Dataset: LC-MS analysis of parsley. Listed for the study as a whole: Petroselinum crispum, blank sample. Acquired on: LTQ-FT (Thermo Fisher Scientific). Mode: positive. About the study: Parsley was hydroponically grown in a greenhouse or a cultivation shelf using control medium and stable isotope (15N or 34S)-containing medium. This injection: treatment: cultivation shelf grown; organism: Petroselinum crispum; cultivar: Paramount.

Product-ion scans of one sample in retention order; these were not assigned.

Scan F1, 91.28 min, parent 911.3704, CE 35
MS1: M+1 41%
          mz    Abundance
=========================
    893.5014          275
    892.4356          132
    779.2204         1000
    698.4400          145
    697.3552           41
    681.6580           76
    633.3554           52
    632.4105           83
    631.1467           43
    403.1976           47
    271.1407          649

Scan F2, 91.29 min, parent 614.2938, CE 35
          mz    Abundance
=========================
    596.5026          621
    595.3893         1000
    577.6054          120
    569.3997          436
    568.3876           83
    567.3321          313
    563.3235           89
    551.4694           71
    549.7482           91
    540.4655          159
    539.4481          110
    525.4837           78
    513.5607          107
    455.4222           80
    369.1450           71
    367.2258           76
    351.4081          105
    319.3708          146

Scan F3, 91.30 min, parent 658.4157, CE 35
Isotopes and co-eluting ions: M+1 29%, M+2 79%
          mz    Abundance
=========================
    640.4351         1000
    639.7131           99
    612.1153          143
    607.7198           55
    600.4722           41
    584.5508           92
    517.5030          953
    461.4932          141
    459.9171           40

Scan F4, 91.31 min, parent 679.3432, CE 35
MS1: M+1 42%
          mz    Abundance
=========================
    663.7095          194
    661.6246          873
    660.4746         1000
    651.0009          197
    647.3879          255
    645.8154          189
    643.5981          185
    603.1437          296
    572.1009          206
    552.6190          220
    535.2997          575
    490.4819          226
    484.6616          220
    450.8964          213
    426.4750          283
    425.3170          818
    400.8377          244
    367.3186          193

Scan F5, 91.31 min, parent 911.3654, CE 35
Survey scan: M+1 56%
          mz    Abundance
=========================
    893.5735          276
    892.5848           97
    779.3886         1000
    715.5619           41
    698.4173          127
    697.4069           95
    681.4642           59
    587.5853           51
    465.3469           55
    387.2430           74
    271.1525          565

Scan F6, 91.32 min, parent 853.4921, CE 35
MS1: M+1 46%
          mz    Abundance
=========================
    847.5728          206
    837.7960          271
    836.4865         1000
    835.6118          690
    819.0062          204
    809.8478          174
    793.6209          199
    741.4008          297
    723.6773          306
    690.5248          201
    684.8447          187
    678.7943          214
    673.6097          256
    595.9307          258
    575.6337          262
    557.5898          232
    507.3829          229
    432.4384          235

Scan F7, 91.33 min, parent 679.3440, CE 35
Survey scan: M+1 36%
          mz    Abundance
=========================
    664.8668           92
    661.7072          802
    660.5358         1000
    642.5128          100
    635.6955          127
    619.4608          121
    616.0252          115
    590.6269          110
    584.4456           92
    541.4304          112
    535.2078          176
    492.3751           93
    469.3436          164
    465.4872          116
    425.2847          585
    401.1270          580
    367.2858          101
    348.2880          118

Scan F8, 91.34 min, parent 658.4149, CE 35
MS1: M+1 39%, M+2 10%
          mz    Abundance
=========================
    641.5252           69
    640.5526          911
    639.8984          305
    623.5499           55
    612.6119           62
    584.3089           94
    570.4997           46
    533.6782           51
    517.5067         1000
    507.2363           43
    461.3056          230
    459.4558           61
    372.4290           61
    362.3297           73

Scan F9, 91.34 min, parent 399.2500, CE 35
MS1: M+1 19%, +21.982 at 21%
          mz    Abundance
=========================
    381.2098           44
    299.2285         1000
    198.9917          257

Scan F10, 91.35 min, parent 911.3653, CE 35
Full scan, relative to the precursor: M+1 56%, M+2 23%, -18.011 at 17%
          mz    Abundance
=========================
    893.6845          354
    892.6016          160
    867.6570           48
    866.7052           79
    779.4094         1000
    778.7305           86
    776.1865           57
    761.1972           47
    699.6135           99
    698.4614          175
    697.5334           95
    681.5427           87
    632.3430           46
    631.5280           46
    403.1924           51
    369.1753           77
    313.0664           48
    271.1226          706

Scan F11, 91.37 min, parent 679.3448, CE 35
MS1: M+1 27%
          mz    Abundance
=========================
    661.5143          891
    660.5486         1000
    619.4942          190
    607.2835          101
    605.4559          138
    597.3750          180
    553.6090           96
    552.5677          134
    539.5408          102
    535.1851          268
    521.2999           97
    507.3565          109
    458.8775          141
    425.2835          361
    401.1451          383
    353.2964          118
    348.0616          178
    239.2734           98

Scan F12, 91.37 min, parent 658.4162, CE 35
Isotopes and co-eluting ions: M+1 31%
          mz    Abundance
=========================
    641.4059           66
    640.4783         1000
    639.4595          381
    621.5720           72
    612.5488           41
    599.3981           78
    588.3600           46
    584.4743           82
    517.4130          854
    501.0135           46
    479.4427           73
    477.2020           71
    461.3092          139
    396.4294           51
    371.1514           42
    365.1353           49

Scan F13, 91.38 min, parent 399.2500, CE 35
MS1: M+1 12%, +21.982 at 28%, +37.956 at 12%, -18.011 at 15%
          mz    Abundance
=========================
    299.1546         1000
    199.0868          280

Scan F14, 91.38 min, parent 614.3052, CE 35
          mz    Abundance
=========================
    596.5432          723
    595.3862          992
    577.4172          263
    570.5048          277
    569.4753         1000
    568.4208          275
    567.3935          324
    564.5825          116
    553.4468          161
    540.3124          149
    539.4954          463
    538.3081          176
    522.2519          116
    521.2018          179
    513.1161          109
    464.7814          164
    433.1415          109
    299.2422          127

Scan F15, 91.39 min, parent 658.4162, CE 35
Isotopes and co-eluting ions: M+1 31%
          mz    Abundance
=========================
    642.5433           60
    641.5351           42
    519.4553         1000
    241.1860           81

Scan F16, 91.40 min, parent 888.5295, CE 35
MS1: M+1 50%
          mz    Abundance
=========================
    870.5264          759
    869.4011         1000
    865.6007          328
    844.3788          611
    841.9247          316
    802.8022          505
    801.6022          314
    775.6234          301
    773.5209          713
    759.8217          331
    701.8442          345
    673.5045          628
    662.9790          306
    659.5128          475
    631.4610          692
    575.4305          526
    557.3407          325
    529.5453          458

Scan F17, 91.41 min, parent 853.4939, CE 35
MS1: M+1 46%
          mz    Abundance
=========================
    836.7041          170
    835.4830         1000
    834.5316          648
    829.8945          182
    816.7021          244
    795.7809          158
    793.4642          195
    777.4966          208
    718.6136          245
    682.4148          224
    679.5831          242
    669.7197          149
    657.7626          152
    597.0141          250
    582.6762          173
    575.4293          173
    447.6880          305
    337.3298          176

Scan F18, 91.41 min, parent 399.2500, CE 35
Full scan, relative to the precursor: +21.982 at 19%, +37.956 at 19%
          mz    Abundance
=========================
    381.2495           45
    299.1690         1000
    199.0493          296

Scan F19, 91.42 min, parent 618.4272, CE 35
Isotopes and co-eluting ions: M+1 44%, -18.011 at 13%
          mz    Abundance
=========================
    601.4420          540
    600.4363          756
    583.3987          334
    582.4456         1000
    567.6346          230
    564.3768          208
    490.4102          281
    415.2867          205
    414.2858          242
    383.2736          463
    365.3488          187
    361.3300          201
    277.0275          192
    272.8635          201
    255.1476          312
    233.1000          331
    225.2798          271
    221.0083          471

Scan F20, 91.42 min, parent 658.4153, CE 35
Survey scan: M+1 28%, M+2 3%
          mz    Abundance
=========================
    642.5735           84
    641.6407           57
    519.5405         1000
    241.1538           75

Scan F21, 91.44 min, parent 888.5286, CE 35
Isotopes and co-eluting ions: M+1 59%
          mz    Abundance
=========================
    870.4816          895
    869.6384          686
    844.7048          306
    843.5891          211
    820.8286          152
    755.7997          157
    735.3397          150
    715.2693          139
    708.2266          194
    691.3868          269
    673.5878          366
    672.5486          130
    659.3072          478
    632.3405          149
    631.3710          896
    620.1044          136
    557.6580          129
    529.4358         1000

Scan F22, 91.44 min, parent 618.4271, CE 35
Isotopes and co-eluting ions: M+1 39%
          mz    Abundance
=========================
    601.4850          312
    600.4665          738
    583.4970          255
    582.4241         1000
    567.6055          201
    549.4359          148
    490.4744          194
    414.3605          288
    383.3499          265
    273.3294          158
    270.1659          177
    255.1592          277
    247.1927          132
    237.1809          235
    233.1126          306
    225.1545          212
    221.1924          268
    211.2114          135

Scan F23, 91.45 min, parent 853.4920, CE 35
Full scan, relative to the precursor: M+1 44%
          mz    Abundance
=========================
    835.6107         1000
    834.5186          469
    807.4587          255
    799.7927          189
    793.6739          288
    749.8338          114
    697.3663          131
    690.6624          153
    681.6513          206
    673.4205          126
    579.5056          111
    575.0888          161
    563.5840          128
    543.4904          182
    529.3124          236
    527.3218          162
    420.3180          135
    315.2698          132

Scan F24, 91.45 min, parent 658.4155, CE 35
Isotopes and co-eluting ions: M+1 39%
          mz    Abundance
=========================
    642.6078           52
    641.5079           50
    519.4457         1000
    241.2046           66

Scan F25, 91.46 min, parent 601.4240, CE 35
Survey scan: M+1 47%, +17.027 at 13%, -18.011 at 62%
          mz    Abundance
=========================
    583.5198         1000
    582.4739          752
    565.5514          272
    564.6544          153
    522.8940           94
    508.4183          467
    507.5695          222
    415.3787          112
    411.3664          195
    401.3143          101
    393.3038          112
    366.2810          126
    247.2723          113
    233.2534          100
    222.1952          191
    221.1402          219
    209.1245           90
    207.2117           87

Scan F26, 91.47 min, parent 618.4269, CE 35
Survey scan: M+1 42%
          mz    Abundance
=========================
    601.4017          301
    600.4205          563
    583.5551          252
    582.4482         1000
    567.5123          165
    490.3871          301
    414.3200          345
    401.2440          199
    399.3127          159
    383.2866          281
    365.3715          172
    285.2669          181
    273.1778          175
    270.2839          175
    255.2382          343
    233.2110          344
    225.2123          180
    221.1648          299

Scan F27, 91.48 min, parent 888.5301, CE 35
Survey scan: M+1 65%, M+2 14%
          mz    Abundance
=========================
    870.4788          385
    869.4182          942
    856.4079          183
    852.8024          203
    844.8332          228
    843.4631          803
    834.6285          317
    827.7801          349
    773.7139          383
    712.1138          230
    699.6711          421
    673.4186          604
    659.3461          342
    624.5657          244
    620.3954          226
    577.4678          183
    529.3679         1000
    437.7079          218

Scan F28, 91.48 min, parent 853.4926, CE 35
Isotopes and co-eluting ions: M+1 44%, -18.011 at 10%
          mz    Abundance
=========================
    835.7455          822
    834.6434         1000
    826.1387          270
    821.7828          376
    808.6240          249
    781.1115          260
    769.7201          284
    738.3079          234
    723.1926          305
    695.5471          489
    681.4423          292
    679.7653          339
    677.5965          454
    669.5702          439
    646.1408          336
    573.2888          275
    527.0868          388
    517.0209          242

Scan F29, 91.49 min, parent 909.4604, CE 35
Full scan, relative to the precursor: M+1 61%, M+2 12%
          mz    Abundance
=========================
    892.7064          192
    891.7538          349
    890.4672          646
    873.8194           97
    872.7361          181
    855.1556          119
    835.5958          128
    767.7795          116
    747.3943          218
    735.3252           95
    697.4767         1000
    646.5402          394
    631.4379          639
    599.4883          112
    551.4984           98
    545.3624          115
    533.4088           99
    430.1246          115

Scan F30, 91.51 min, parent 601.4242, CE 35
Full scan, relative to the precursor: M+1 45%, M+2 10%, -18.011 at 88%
          mz    Abundance
=========================
    583.5244         1000
    582.6157          777
    565.4988          221
    564.6154           98
    509.3663          140
    508.3575          536
    491.5115          131
    429.4816           79
    379.3377           78
    375.4095           96
    363.2602           77
    361.3943          127
    283.2913           81
    271.3209          116
    233.1433           83
    225.1304          101
    221.2090          212
    207.1144           88

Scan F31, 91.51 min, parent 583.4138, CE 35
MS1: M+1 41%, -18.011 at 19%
          mz    Abundance
=========================
    565.3583         1000
    547.3734          154
    539.3537           41
    525.3084           60
    509.3226           70
    491.4413          192
    415.2983           49
    375.2057           77
    293.1927           52
    283.3190           51
    263.1826           45
    233.1808           47
    225.2173           60
    221.1716           65

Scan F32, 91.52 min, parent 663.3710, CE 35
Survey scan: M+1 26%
          mz    Abundance
=========================
    607.4660           64
    551.3743           49
    519.4500         1000
    385.1806          769
    367.3627           42
    303.1595           45

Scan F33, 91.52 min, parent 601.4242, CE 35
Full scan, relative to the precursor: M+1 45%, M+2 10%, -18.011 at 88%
          mz    Abundance
=========================
    584.5207          425
    583.4911         1000
    566.4774          124
    565.4794          230
    557.1141           51
    547.4505           51
    543.5706          124
    509.3832          180
    508.5753           68
    415.3293          138
    361.3777          139
    296.8425           54
    286.1077           49
    285.2159           51
    263.1826           60
    233.2323           86
    225.1604           72
    221.2111           72

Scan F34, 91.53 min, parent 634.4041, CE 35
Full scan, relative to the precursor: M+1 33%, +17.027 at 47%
          mz    Abundance
=========================
    616.5432          602
    615.3837           55
    591.2895          163
    493.4384         1000
    407.4561           73
    313.3666          236
    282.3166          105

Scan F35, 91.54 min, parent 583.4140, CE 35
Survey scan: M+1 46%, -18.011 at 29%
          mz    Abundance
=========================
    565.3648         1000
    547.5131          167
    525.3569           67
    491.5555          146
    490.9470           49
    483.3292           49
    403.3088           45
    375.3625           61
    363.3774           51
    361.3184           46
    357.3344           66
    343.3641           57
    301.2377           61
    299.3299           46
    287.1102           47
    283.2098           51
    233.1513           62
    221.0356          114

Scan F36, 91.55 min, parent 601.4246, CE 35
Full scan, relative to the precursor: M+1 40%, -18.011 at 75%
          mz    Abundance
=========================
    584.5749          417
    583.4043         1000
    566.5599          113
    565.5745          329
    547.4096           65
    521.5214           94
    510.3726           72
    509.3187          157
    491.4594           66
    415.3771           59
    376.4167           58
    375.4084           66
    361.1862          139
    225.1519          143
    223.2605           59
    221.1643          140
    211.1059           57
    209.1913           54

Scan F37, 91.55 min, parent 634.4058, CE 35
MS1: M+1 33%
          mz    Abundance
=========================
    616.5328          568
    615.4069           57
    591.3304          152
    493.3854         1000
    407.4551           67
    313.3075          233
    282.3519          141

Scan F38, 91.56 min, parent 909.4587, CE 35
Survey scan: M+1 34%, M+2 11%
          mz    Abundance
=========================
    891.5455          143
    890.7409          320
    873.6486           85
    864.1973           91
    849.7460          107
    848.8843           84
    827.4788          226
    805.8776          101
    747.3265          207
    737.7804          106
    697.4202         1000
    661.6412           83
    659.2773          100
    646.5866           93
    631.3859          671
    597.6744           94
    544.0174           90
    514.2773           82

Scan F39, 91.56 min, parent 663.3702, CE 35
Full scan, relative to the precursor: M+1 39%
          mz    Abundance
=========================
    607.4764           46
    519.4874         1000
    385.2227          742
    367.2902           43
    303.0040           47

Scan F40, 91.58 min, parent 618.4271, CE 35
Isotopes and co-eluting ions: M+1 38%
          mz    Abundance
=========================
    600.4104          804
    599.4390          203
    582.5521         1000
    567.4811          176
    564.4322          217
    490.3831          303
    457.4955          162
    414.2825          485
    399.1598          175
    383.3597          398
    365.3599          149
    298.3602          145
    287.2306          148
    270.3111          207
    255.2124          286
    233.0986          302
    225.2674          200
    221.1028          367

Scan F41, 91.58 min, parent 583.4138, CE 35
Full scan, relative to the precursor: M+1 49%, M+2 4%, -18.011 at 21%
          mz    Abundance
=========================
    565.4798         1000
    564.5294          107
    547.5694          143
    525.5931           56
    509.5427           62
    491.5547          170
    483.4791           51
    465.4977           46
    415.4386           45
    397.3157           71
    375.3035           95
    365.3136           45
    361.3512           55
    345.2568           44
    343.2961           72
    233.1985           75
    223.1771           45
    221.1569           91

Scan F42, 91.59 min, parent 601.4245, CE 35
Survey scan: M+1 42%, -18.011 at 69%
          mz    Abundance
=========================
    584.4606          336
    583.4857         1000
    566.4342          114
    565.4940          228
    509.3956          115
    491.4379           61
    419.3342           57
    415.7531           55
    414.9812           77
    397.2623           55
    361.4266           69
    343.3333           59
    289.2581           67
    271.0994           55
    233.1732           64
    225.2457           97
    221.2071          104
    183.0983           55

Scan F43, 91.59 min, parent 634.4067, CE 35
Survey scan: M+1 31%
          mz    Abundance
=========================
    616.5520          604
    615.5101           56
    591.4340          171
    493.4073         1000
    407.3384           64
    313.3831          204
    282.3423          105

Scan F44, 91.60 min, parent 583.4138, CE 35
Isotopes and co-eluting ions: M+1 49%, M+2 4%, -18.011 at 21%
          mz    Abundance
=========================
    567.3085          102
    566.4896          568
    565.4769         1000
    548.4459           90
    547.4196          124
    525.3316          106
    509.5426           82
    492.5086           97
    491.4709          131
    403.3159           63
    375.3460           72
    343.2925           59
    287.1343           67
    283.2733           57
    275.2697           57
    233.2119           70
    225.1179           59
    221.2529           79

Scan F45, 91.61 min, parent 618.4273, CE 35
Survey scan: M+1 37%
          mz    Abundance
=========================
    600.3832          394
    599.6695          270
    582.4855         1000
    581.7919          137
    490.5604          195
    439.3544          132
    414.4067          198
    383.4142          212
    365.4218          156
    299.2258          133
    273.3001          130
    255.1076          318
    249.2623          125
    247.2141          115
    233.0815          170
    225.2154          123
    221.1407          177
    209.2298          148

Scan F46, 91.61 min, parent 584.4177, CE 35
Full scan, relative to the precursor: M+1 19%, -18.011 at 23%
          mz    Abundance
=========================
    566.6801          625
    565.4810         1000
    548.5539           82
    547.6069           86
    525.5129           71
    508.7414           51
    492.4369           99
    491.4232          137
    484.4927           48
    465.4246           51
    425.3797           49
    415.3457           87
    375.4193          111
    357.2913           50
    343.3041           61
    283.2896           54
    247.2517           50
    221.0383          131

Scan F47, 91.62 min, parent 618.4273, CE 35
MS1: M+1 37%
          mz    Abundance
=========================
    602.4146          169
    601.3995          680
    583.4739         1000
    568.4078          181
    565.5325          122
    550.5587          117
    491.3248          166
    415.3219          145
    384.3848          147
    365.3155          144
    299.2951          120
    286.2199          117
    272.2034          127
    271.2726          135
    233.1587          152
    225.2002          115
    222.1416          108
    221.1059          196

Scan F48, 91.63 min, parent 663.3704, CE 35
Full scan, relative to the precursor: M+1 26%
          mz    Abundance
=========================
    607.3052           88
    551.3928           43
    519.4017         1000
    385.2785          647
    367.1763           49
    303.0780           58

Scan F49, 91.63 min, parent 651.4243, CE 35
          mz    Abundance
=========================
    633.4536           71
    565.0225           60
    519.1500          624
    433.0615           53
    271.0661         1000

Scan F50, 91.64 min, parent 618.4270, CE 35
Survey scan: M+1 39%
          mz    Abundance
=========================
    600.4999          436
    599.4863          120
    582.3869         1000
    567.4188          133
    490.3862          206
    427.3497          100
    414.3420          192
    383.3350          228
    287.3524           98
    285.3055          108
    272.9586          156
    270.3160          154
    255.2060          227
    237.1610          136
    233.1009          240
    225.1692          119
    223.0984          100
    221.1281          193

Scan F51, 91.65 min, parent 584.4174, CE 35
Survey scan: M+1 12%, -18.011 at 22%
          mz    Abundance
=========================
    567.4099           81
    566.4835          581
    565.4666         1000
    548.5896          121
    547.4565          108
    492.3698           92
    491.4218          165
    490.7136           57
    463.3017           68
    403.3019           63
    397.3666           57
    361.3374           61
    357.3821          114
    349.4136           73
    331.2702           59
    247.0797           85
    221.1616          125
    209.1367           74

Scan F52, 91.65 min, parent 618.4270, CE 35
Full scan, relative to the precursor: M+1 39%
          mz    Abundance
=========================
    602.5154          227
    601.4135          654
    583.4184         1000
    491.4227          214
    415.4586          239
    400.4766          122
    384.2711          243
    366.2837          120
    274.2247          145
    271.2564          136
    270.2690          133
    256.2134          177
    255.2327          161
    234.1650          205
    233.1977          132
    225.1050          156
    222.1627          121
    221.2584          125

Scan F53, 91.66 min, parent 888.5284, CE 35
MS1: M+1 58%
          mz    Abundance
=========================
    871.0002          178
    870.2117           75
    853.5377          141
    852.6121          143
    846.8237           92
    845.6029           69
    844.6059          105
    835.3923           71
    817.6853           57
    755.4012           58
    691.2980          220
    674.2601           61
    673.4584          669
    659.6761           63
    655.4741          153
    529.4432         1000
    437.3850           60
    426.2590           59

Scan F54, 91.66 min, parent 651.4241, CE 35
          mz    Abundance
=========================
    633.5447           54
    632.5224           54
    565.1420           53
    519.1296          665
    433.0626           50
    271.1570         1000

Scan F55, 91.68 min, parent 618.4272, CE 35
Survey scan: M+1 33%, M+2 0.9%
          mz    Abundance
=========================
    602.4520          216
    601.4304          562
    583.3909         1000
    568.4844          184
    509.3799          131
    491.5553          220
    384.3193          165
    365.3894          138
    361.4340          156
    322.3283          128
    254.9595          149
    235.2687          135
    234.1812          141
    233.1413          130
    225.1388          173
    222.1939          125
    220.9688          163
    209.1537          140

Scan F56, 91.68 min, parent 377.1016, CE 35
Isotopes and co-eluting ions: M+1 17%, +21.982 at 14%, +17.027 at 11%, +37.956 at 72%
          mz    Abundance
=========================
    359.2789          463
    349.1130          664
    345.0926          435
    341.2576           48
    331.2260           78
    327.1800          173
    321.1694           67
    317.0888           68
    215.0185           65
    213.1197           43
    199.0626         1000
    191.0998          349
    187.0641          205
    173.0733          228
    163.0035          724
    159.0473          168
    135.0542           49
    131.0881          102

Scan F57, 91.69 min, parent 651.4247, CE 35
          mz    Abundance
=========================
    633.4202           48
    632.5598           51
    565.1395           53
    519.1730          667
    433.1052           55
    271.0772         1000

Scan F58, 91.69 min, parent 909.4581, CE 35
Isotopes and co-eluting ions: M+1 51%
          mz    Abundance
=========================
    891.7076          465
    890.6197          421
    877.6390          113
    818.5443           98
    817.6360          126
    799.7318          111
    789.1234           93
    747.4514          132
    746.5576          211
    739.6314          104
    697.4091         1000
    631.2873          482
    579.6880          146
    514.5096          106
    481.9958          100
    373.1736           94
    318.1335          128
    311.0347           97

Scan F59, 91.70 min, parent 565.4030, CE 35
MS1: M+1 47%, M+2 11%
          mz    Abundance
=========================
    548.3799           51
    547.4838          494
    546.8361          114
    529.4958           90
    509.5379           87
    507.5678           92
    505.3464           83
    473.4627          149
    465.4811           69
    433.2037          466
    409.2893           54
    397.4274           82
    313.2901           57
    309.3318           52
    277.1400           57
    271.1589         1000
    261.2147           51
    221.2143           53

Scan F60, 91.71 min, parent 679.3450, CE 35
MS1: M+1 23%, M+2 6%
          mz    Abundance
=========================
    661.9162          298
    661.2798          950
    660.3144          860
    647.2609          435
    642.6539          310
    635.4430          213
    633.5555          234
    619.3101          696
    617.3478          181
    535.3332          581
    511.6862          282
    493.3983          191
    492.4902          545
    491.5523          526
    427.4880          245
    401.2480         1000
    353.4062          313
    228.1286          199

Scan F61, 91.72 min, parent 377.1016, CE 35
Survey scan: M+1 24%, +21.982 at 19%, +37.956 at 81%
          mz    Abundance
=========================
    359.1688          426
    349.1799          667
    345.1303          416
    341.1493           54
    327.1374           77
    321.2869           68
    317.3439           49
    237.0502           50
    214.9028           52
    213.1039           56
    199.0710         1000
    191.1188          373
    187.0770          252
    173.1211          234
    162.9707          896
    159.0083          182
    135.0336          103
    130.9779           74

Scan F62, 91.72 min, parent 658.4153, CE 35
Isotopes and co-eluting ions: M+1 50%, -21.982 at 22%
          mz    Abundance
=========================
    641.6989          147
    640.5421         1000
    639.5481          393
    616.6786           61
    600.3221           56
    584.3367           93
    573.7512          113
    565.6249           63
    563.3464          135
    560.6794           65
    517.4464          900
    511.5858          104
    459.3154           81
    406.1884           59
    339.9417           57
    327.3713          180
    239.1906           58
    195.1048           83

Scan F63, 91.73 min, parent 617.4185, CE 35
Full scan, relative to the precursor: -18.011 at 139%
          mz    Abundance
=========================
    599.4937         1000
    598.3786          264
    593.6888           49
    581.4727           99
    559.5573           67
    557.4985           54
    537.3118           64
    525.4990          109
    524.5573           94
    523.3441           54
    443.4164           51
    428.4695           67
    427.3083          182
    380.7410           59
    261.1668           72
    249.2162           47
    221.1595           65
    209.1940           52

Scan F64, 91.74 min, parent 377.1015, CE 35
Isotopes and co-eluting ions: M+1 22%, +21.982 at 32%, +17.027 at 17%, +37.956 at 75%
          mz    Abundance
=========================
    359.2119          383
    349.2190          636
    345.1058          449
    331.2030           60
    327.1952           71
    321.2287           61
    317.2033           65
    237.1349           55
    215.0027           50
    199.0652         1000
    191.1088          297
    187.0631          180
    173.0083          200
    163.0688          806
    159.0126          131
    145.0929           51
    135.0953           56
    131.0901           73

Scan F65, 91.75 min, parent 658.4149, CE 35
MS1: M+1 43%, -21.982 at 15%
          mz    Abundance
=========================
    641.3705          184
    640.5801         1000
    639.6458          205
    612.4608           98
    600.6335           95
    597.6335          130
    560.6318           76
    524.6727           51
    517.4601          446
    509.5256           48
    508.6716           64
    479.2807           68
    461.4189          105
    459.5196           79
    456.7946           56
    447.1686           77
    375.6922           69
    292.0383           61

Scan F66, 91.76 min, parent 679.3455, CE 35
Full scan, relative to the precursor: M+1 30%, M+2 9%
          mz    Abundance
=========================
    661.3848          881
    660.5572         1000
    647.1951          157
    643.1220          263
    617.5215          159
    603.5994          260
    591.5350          426
    560.7686          173
    536.4198          159
    520.1905          207
    505.5656          217
    493.3744          266
    492.5484          194
    491.3982          270
    427.9874          316
    401.1884          577
    393.2437          176
    329.2848          186

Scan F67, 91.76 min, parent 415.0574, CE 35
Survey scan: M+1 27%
          mz    Abundance
=========================
    397.4039         1000
    396.3573          400
    387.1866           63
    384.2320           76
    383.2268          325
    378.4158           53
    371.1349           65
    369.2311           89
    368.0624          100
    340.7345           94
    337.3464           61
    332.2724           91
    331.3958           71
    327.1481           95
    323.2522           83
    311.2180           54
    205.2094          336
    149.0403          105

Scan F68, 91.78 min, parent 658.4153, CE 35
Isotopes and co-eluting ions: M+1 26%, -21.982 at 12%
          mz    Abundance
=========================
    640.5508         1000
    639.5473          277
    622.9007           82
    614.4534           96
    613.4708          119
    612.2917           89
    599.1335          151
    579.8365           66
    570.5206           88
    566.8271           81
    531.3692           58
    517.4818          655
    512.2729           76
    408.1251           57
    407.4066           59
    355.2801           61
    309.1265           67
    270.1888           80

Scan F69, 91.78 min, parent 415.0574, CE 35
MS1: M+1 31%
          mz    Abundance
=========================
    397.2950         1000
    396.3158          428
    383.3818          132
    378.6943          106
    373.4380           54
    369.2590          100
    359.0890           69
    355.2568           63
    341.2265          105
    332.3558           86
    326.9124          106
    323.2606          100
    315.3126           72
    313.3393           60
    302.1658           66
    271.2382          106
    205.1965          226
    149.1008           61

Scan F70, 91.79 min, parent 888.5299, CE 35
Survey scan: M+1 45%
          mz    Abundance
=========================
    871.6959           68
    870.8314          206
    852.9143           57
    852.1842          108
    843.6698           74
    829.6679           73
    745.8873           57
    740.3350           66
    707.4053           84
    706.6523           86
    691.3450          180
    673.5230          451
    655.6144           97
    633.2542          123
    547.4557           87
    529.4943         1000
    511.5974           88
    489.1811           64

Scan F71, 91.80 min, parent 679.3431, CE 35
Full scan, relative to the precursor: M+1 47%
          mz    Abundance
=========================
    663.7004          266
    661.5070         1000
    660.6026          874
    647.4792          301
    646.6980          238
    635.6240          156
    633.9168          220
    621.5599          174
    619.7689          226
    619.0726          232
    593.1310          234
    590.6251          191
    535.5810          236
    491.3469          174
    401.2231          177
    399.2179          241
    393.4474          223
    377.2072          222

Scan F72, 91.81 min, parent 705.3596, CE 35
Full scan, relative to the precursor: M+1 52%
          mz    Abundance
=========================
    688.4650          469
    687.4831          746
    686.4400          419
    677.3849          130
    673.4233          154
    659.4451          166
    656.3051          773
    647.6149          270
    645.6761          218
    644.9384          182
    644.2461          202
    604.4966          193
    601.3768          128
    569.3590          191
    547.8857          284
    507.3098         1000
    455.3113          316
    393.2738          136

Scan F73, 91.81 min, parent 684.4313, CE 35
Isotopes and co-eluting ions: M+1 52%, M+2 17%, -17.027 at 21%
          mz    Abundance
=========================
    667.2651          262
    666.4902         1000
    665.6595          726
    654.5144          268
    647.5701          246
    642.9456          167
    640.7928          148
    639.2856          312
    623.6490          217
    586.5681          334
    584.3845          201
    532.3972          186
    492.3987          150
    487.5275          405
    451.3492          286
    428.9202          778
    381.4415          235
    341.0308          336

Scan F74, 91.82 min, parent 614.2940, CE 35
          mz    Abundance
=========================
    597.4083          179
    596.4830          629
    595.5264         1000
    581.5762          184
    578.4588          150
    573.2814          141
    569.4680          410
    567.5649          204
    555.4171          144
    538.2718          116
    525.2795          126
    521.5945          125
    479.0285          162
    441.2705          169
    429.1580          125
    333.3436          175
    283.2075          247
    181.0499          120
